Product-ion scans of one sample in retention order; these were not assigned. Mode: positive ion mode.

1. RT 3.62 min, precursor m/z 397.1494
173.0962:412 201.0912:468 215.1068:411 227.1067:624 245.1173:409 269.1176:415 273.1126:422 287.1285:500 315.1234:730 333.0982:472 333.1357:675 361.1296:670 379.1053:411 379.1477:999

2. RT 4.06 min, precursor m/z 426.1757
95.0492:363 109.0649:373 285.1127:373 299.1281:373 327.1230:697 345.1338:702 362.1262:424 363.1465:493 373.1282:688 390.1605:538 391.1398:998 408.1295:602 408.1722:709 409.1525:999

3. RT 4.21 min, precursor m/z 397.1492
109.0648:461 173.0962:496 227.1076:472 231.1010:474 241.1224:466 269.1176:530 273.1127:575 287.1285:640 315.1231:829 319.1201:463 333.1341:968 351.1472:501 361.1291:818 379.1412:999

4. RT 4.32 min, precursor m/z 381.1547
157.1013:488 173.0961:507 215.1068:558 229.1221:557 257.1170:585 271.1332:616 299.1286:709 303.1254:456 317.1045:545 317.1396:962 335.1522:560 345.1351:756 349.1412:849 363.1496:999

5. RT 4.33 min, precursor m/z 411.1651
173.0961:541 227.1071:552 241.1229:586 269.1173:643 283.1331:632 287.1284:617 301.1085:537 301.1440:708 329.1386:999 347.1132:550 347.1506:782 357.1337:541 375.1475:775 393.1623:883

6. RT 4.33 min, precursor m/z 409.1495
185.0961:420 211.1125:421 239.1072:448 253.1226:423 257.1166:445 285.1129:412 299.1284:583 327.1230:667 345.1346:950 363.1454:535 373.1257:594 377.1302:408 391.1394:999 409.1546:960

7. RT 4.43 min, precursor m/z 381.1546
164.0706:999 173.0960:491 196.0973:540 211.1122:478 229.1220:551 257.1165:484 271.1337:605 299.1282:597 303.1260:473 317.1402:825 335.1512:470 345.1345:677 349.1391:638 363.1483:952

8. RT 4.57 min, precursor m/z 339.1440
159.0806:438 173.0962:558 187.1118:577 201.0905:456 215.1068:718 229.1221:635 233.1162:434 257.1176:648 261.1140:482 275.1286:973 293.1398:588 303.1236:736 307.1286:652 321.1360:999

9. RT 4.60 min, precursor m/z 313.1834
95.0856:220 97.0107:293 111.0264:312 113.0420:247 119.0856:226 131.0856:215 133.1012:217 141.0369:441 145.1013:281 157.0320:324 189.0911:245 249.1116:288 295.1741:401 313.1856:999

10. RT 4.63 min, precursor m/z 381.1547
171.1170:438 173.0964:436 201.0908:423 215.1066:504 229.1221:480 257.1168:528 271.1332:581 299.1281:668 303.1245:503 317.1394:886 335.1513:490 345.1345:709 349.1388:543 363.1465:999

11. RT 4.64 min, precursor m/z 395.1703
215.1073:614 229.1221:627 257.1173:591 271.1333:680 285.1128:695 285.1487:586 313.1441:808 331.1190:860 331.1551:847 349.1297:597 359.1501:917 363.1556:701 377.1247:917 377.1647:999

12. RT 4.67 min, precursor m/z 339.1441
159.1168:476 173.0961:532 187.1118:568 215.1068:611 229.1224:628 233.1161:451 257.1175:557 261.1135:459 275.1285:926 293.1400:530 303.1232:680 303.1598:440 307.1283:494 321.1372:999

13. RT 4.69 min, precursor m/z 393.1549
157.1014:329 241.1225:361 269.1177:356 283.1332:456 287.1286:306 301.1447:311 311.1282:345 315.1245:315 329.1393:615 347.1512:433 357.1333:433 361.1377:310 375.1481:745 393.1598:999

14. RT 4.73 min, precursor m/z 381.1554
173.0959:414 215.1071:525 229.1222:574 257.1175:593 271.1333:615 285.1133:394 299.1280:704 303.1248:464 317.1384:732 335.1497:609 345.1339:736 349.1398:823 363.1469:999 381.1587:814

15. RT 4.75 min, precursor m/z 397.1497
164.0707:999 173.0963:516 196.0970:521 227.1075:557 241.1226:515 255.1019:522 273.1125:677 287.1282:703 315.1232:734 333.1342:967 361.1286:683 365.1313:662 379.1367:850 397.1440:509

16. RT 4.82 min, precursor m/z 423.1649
109.0647:464 173.0962:403 281.1174:424 299.1281:493 313.1439:501 327.1233:420 341.1387:595 345.1358:476 359.1509:683 377.1633:445 387.1422:615 391.1490:457 405.1571:810 423.1677:999

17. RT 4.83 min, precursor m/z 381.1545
173.0962:497 215.1070:576 229.1223:619 257.1167:571 271.1333:662 285.1130:463 299.1281:675 303.1250:474 317.1391:999 335.1505:560 345.1346:801 349.1382:470 363.1470:886 381.1587:938

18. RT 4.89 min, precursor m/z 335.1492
145.1012:454 157.1013:507 164.0707:999 173.0961:400 183.1169:437 211.1124:428 215.1059:439 229.1219:664 243.1373:592 271.1333:833 289.1449:717 299.1285:483 303.1341:714 317.1423:974

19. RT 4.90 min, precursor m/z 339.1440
111.0805:880 145.1013:554 173.0963:609 187.1118:519 215.1070:688 229.1222:705 233.1166:527 257.1175:666 261.1108:563 275.1282:999 293.1391:712 303.1231:725 321.1362:888 339.1486:698

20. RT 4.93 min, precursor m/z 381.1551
157.1013:418 211.1121:453 215.1069:471 229.1223:517 257.1176:545 271.1333:611 299.1285:536 303.1244:447 317.1392:834 335.1500:504 345.1336:679 349.1398:639 363.1455:999 381.1588:706

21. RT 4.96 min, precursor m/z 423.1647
109.0648:450 173.0961:428 211.1121:438 271.1331:477 281.1171:436 285.1132:457 299.1280:507 313.1438:552 327.1238:461 341.1383:515 359.1500:750 387.1421:602 405.1557:999 423.1680:951

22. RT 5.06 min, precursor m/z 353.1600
173.0961:427 187.1120:393 201.0910:404 215.1066:418 229.1221:547 243.1012:400 243.1382:497 257.1174:428 271.1331:586 289.1441:803 307.1544:398 317.1390:687 335.1507:999 353.1649:706

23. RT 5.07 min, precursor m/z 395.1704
109.0649:516 215.1068:531 229.1224:508 257.1173:519 271.1330:560 285.1489:622 299.1281:537 313.1438:782 317.1394:588 331.1546:907 345.1422:517 359.1498:999 377.1631:921 395.1745:924

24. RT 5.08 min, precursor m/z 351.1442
199.1118:455 227.1066:482 245.1166:508 259.1327:519 269.1177:427 273.1138:469 287.1292:790 287.1649:423 305.1394:701 315.1231:564 315.1601:490 333.1356:999 333.1735:432 351.1463:991

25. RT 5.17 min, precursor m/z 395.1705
173.0962:536 215.1064:503 229.1218:542 271.1333:689 285.1130:495 285.1490:629 299.1286:492 313.1436:868 317.1394:613 331.1197:514 331.1550:999 359.1496:790 377.1620:875 395.1741:938

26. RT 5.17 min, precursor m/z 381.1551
215.1068:504 229.1223:568 257.1176:553 271.1335:640 299.1289:512 303.1250:539 317.1392:910 331.1261:482 335.1498:640 345.1334:663 345.1707:479 349.1386:614 363.1467:999 381.1577:774

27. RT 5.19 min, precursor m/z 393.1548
227.1070:399 241.1224:464 255.1380:435 269.1177:496 283.1331:491 287.1287:398 297.0856:417 301.1444:460 311.1282:385 329.1389:730 347.1501:576 375.1159:531 375.1489:479 393.1572:999

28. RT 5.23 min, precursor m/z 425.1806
109.0649:636 173.0960:714 227.1073:718 229.1228:701 241.1227:761 255.1026:651 283.1327:711 301.1439:702 329.1390:800 343.1546:920 347.1506:636 389.1623:885 407.1754:999 425.1862:655

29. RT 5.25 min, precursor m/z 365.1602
171.1166:440 199.1119:507 213.1273:426 227.1066:470 241.1224:551 255.1385:485 259.1331:459 283.1332:472 287.1288:520 301.1442:909 319.1548:569 329.1388:736 347.1506:999 365.1630:954

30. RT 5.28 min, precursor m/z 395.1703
173.0962:483 215.1069:509 229.1223:503 243.1381:492 257.1174:522 271.1331:591 285.1489:597 299.1285:513 313.1436:765 317.1395:511 331.1547:999 359.1497:746 377.1624:848 395.1736:736

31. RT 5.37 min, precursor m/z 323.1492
157.1014:512 171.1170:468 175.1118:420 199.1119:473 203.1065:489 217.1223:572 231.1375:537 245.1167:453 259.1331:836 277.1441:634 287.1283:658 291.1328:475 305.1395:954 323.1522:999

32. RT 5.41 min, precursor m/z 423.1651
95.0493:496 109.0648:648 173.0962:534 211.1126:496 253.1237:487 299.1281:602 313.1437:559 341.1391:602 345.1346:498 359.1495:802 377.1610:510 387.1385:563 405.1516:953 423.1617:999

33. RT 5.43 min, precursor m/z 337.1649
157.1013:567 171.1167:548 213.1272:544 231.1011:556 231.1373:534 245.1179:538 259.1335:543 273.1133:558 273.1489:861 291.1598:578 301.1439:789 319.1180:641 319.1558:999 337.1688:942

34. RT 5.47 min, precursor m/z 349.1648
157.1013:436 171.1170:397 197.1328:396 229.1221:436 243.1007:391 243.1376:458 257.1538:402 285.1490:716 303.1235:440 303.1596:602 313.1438:445 331.1186:398 331.1558:876 349.1685:999

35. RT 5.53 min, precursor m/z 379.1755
227.1070:514 241.1223:485 255.1379:512 269.1178:462 269.1536:442 297.1487:574 301.1441:471 315.1233:498 315.1595:798 333.1706:476 343.1545:699 361.1277:486 361.1665:791 379.1799:999

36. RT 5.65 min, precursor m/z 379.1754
227.1073:484 241.1224:448 255.1381:495 269.1537:484 297.1487:573 301.1440:472 315.1233:487 315.1595:829 333.1333:461 333.1703:453 343.1544:677 361.1279:490 361.1659:890 379.1786:999

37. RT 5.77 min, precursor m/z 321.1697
157.1012:387 173.0962:442 187.1118:384 215.1070:501 229.1217:463 243.1007:372 243.1381:394 257.1538:641 275.1288:522 275.1646:521 285.1488:474 303.1241:481 303.1598:816 321.1729:999

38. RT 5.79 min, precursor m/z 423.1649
119.0856:514 161.0962:499 173.0958:505 299.1293:707 313.1452:479 327.1244:484 341.1393:496 341.1765:494 345.1347:500 359.1503:735 387.1447:698 405.1557:740 405.1974:653 423.1597:999

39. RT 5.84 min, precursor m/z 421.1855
95.0493:385 107.0855:322 109.0650:367 119.0856:335 123.0805:320 157.1013:311 283.1331:301 297.1491:368 325.1438:343 339.1596:404 357.1700:464 385.1647:448 403.1766:565 421.1907:999

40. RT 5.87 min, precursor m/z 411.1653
81.0701:781 109.0649:999 141.0912:766 157.1014:696 227.1070:837 241.1231:686 273.1128:702 287.1281:878 315.1230:799 329.1386:818 333.1335:841 347.1496:850 375.1850:674 393.1502:767

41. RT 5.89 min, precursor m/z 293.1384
105.0699:274 119.0856:282 145.1012:417 159.1169:423 173.0961:372 187.1118:465 201.1271:340 215.1063:362 229.1226:424 233.1159:340 247.1327:519 275.1307:542 275.1651:271 293.1410:999

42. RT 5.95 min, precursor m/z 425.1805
95.0492:657 107.0855:613 109.0648:619 187.1329:999 203.1066:632 227.1074:659 287.1281:700 301.1436:762 329.1386:669 343.1547:718 361.1650:711 389.1563:767 407.1724:767 425.1849:711

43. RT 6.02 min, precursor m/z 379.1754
157.1012:379 171.1169:372 241.1222:384 255.1384:507 269.1539:410 273.1488:432 297.1485:493 301.1442:475 315.1595:739 333.1703:458 343.1545:580 361.1276:373 361.1667:814 379.1800:999

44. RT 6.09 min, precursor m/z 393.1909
227.1069:594 241.1225:553 255.1386:605 269.1174:594 283.1331:552 311.1643:578 315.1231:553 329.1400:690 329.1757:647 347.1493:592 357.1702:651 375.1446:614 375.1816:792 393.1945:999

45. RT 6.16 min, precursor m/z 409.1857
109.0649:422 157.1012:453 173.0960:422 271.1334:437 285.1489:416 299.1643:410 313.1440:510 327.1595:501 331.1544:412 345.1704:524 373.1647:473 391.1757:597 391.2218:999 409.1907:589

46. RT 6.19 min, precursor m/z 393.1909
143.1180:999 157.1012:475 241.1221:459 255.1382:540 269.1536:476 297.1486:426 315.1597:494 329.1388:585 329.1755:573 347.1492:464 357.1700:530 375.1436:607 375.1818:678 393.1939:588

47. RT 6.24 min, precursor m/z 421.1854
109.0649:331 119.0855:351 157.1011:325 173.0961:315 217.1781:319 241.1221:323 297.1497:331 311.1655:339 339.1601:369 343.1557:334 357.1707:457 385.1617:414 403.1737:501 421.1907:999

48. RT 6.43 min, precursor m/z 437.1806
95.0492:580 107.0855:613 109.0649:573 119.0857:575 157.1012:470 159.0808:449 173.0962:520 182.1182:730 189.0912:472 229.1229:444 267.1381:443 313.1437:512 401.2016:520 437.1765:999

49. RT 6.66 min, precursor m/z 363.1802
145.1013:320 157.1012:381 171.1169:378 225.1276:315 243.1381:344 257.1186:334 257.1547:442 271.1701:316 285.1498:493 299.1653:649 317.1761:539 327.1602:510 345.1712:813 363.1830:999

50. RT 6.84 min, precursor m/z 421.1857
93.0699:440 107.0855:378 119.0856:407 121.1012:458 135.0804:508 145.1013:412 157.1011:370 173.0962:452 183.1381:757 325.1439:390 343.1542:418 357.1698:433 403.1716:627 421.1886:999

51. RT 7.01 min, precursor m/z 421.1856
93.0701:409 107.0855:512 109.0648:489 119.0856:480 133.1012:441 157.1013:444 173.0961:437 297.1487:458 325.1432:470 343.1542:440 357.1695:430 385.2056:414 403.1687:504 421.1823:999

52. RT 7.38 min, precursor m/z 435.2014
83.0492:668 93.0699:753 107.0856:910 109.0649:999 119.0855:810 121.1014:660 123.0804:783 133.1013:736 157.1011:733 159.1166:677 161.0960:832 173.0958:725 357.1696:687 417.1885:892

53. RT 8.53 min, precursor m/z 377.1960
95.0856:248 107.0856:240 119.0857:227 133.1013:258 157.1011:250 171.1170:253 238.2170:342 274.1939:275 281.1536:237 299.1647:282 313.1799:239 345.1689:299 359.1860:318 377.1990:999

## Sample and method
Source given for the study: environmental samples
MS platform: Q Exactive
Preparation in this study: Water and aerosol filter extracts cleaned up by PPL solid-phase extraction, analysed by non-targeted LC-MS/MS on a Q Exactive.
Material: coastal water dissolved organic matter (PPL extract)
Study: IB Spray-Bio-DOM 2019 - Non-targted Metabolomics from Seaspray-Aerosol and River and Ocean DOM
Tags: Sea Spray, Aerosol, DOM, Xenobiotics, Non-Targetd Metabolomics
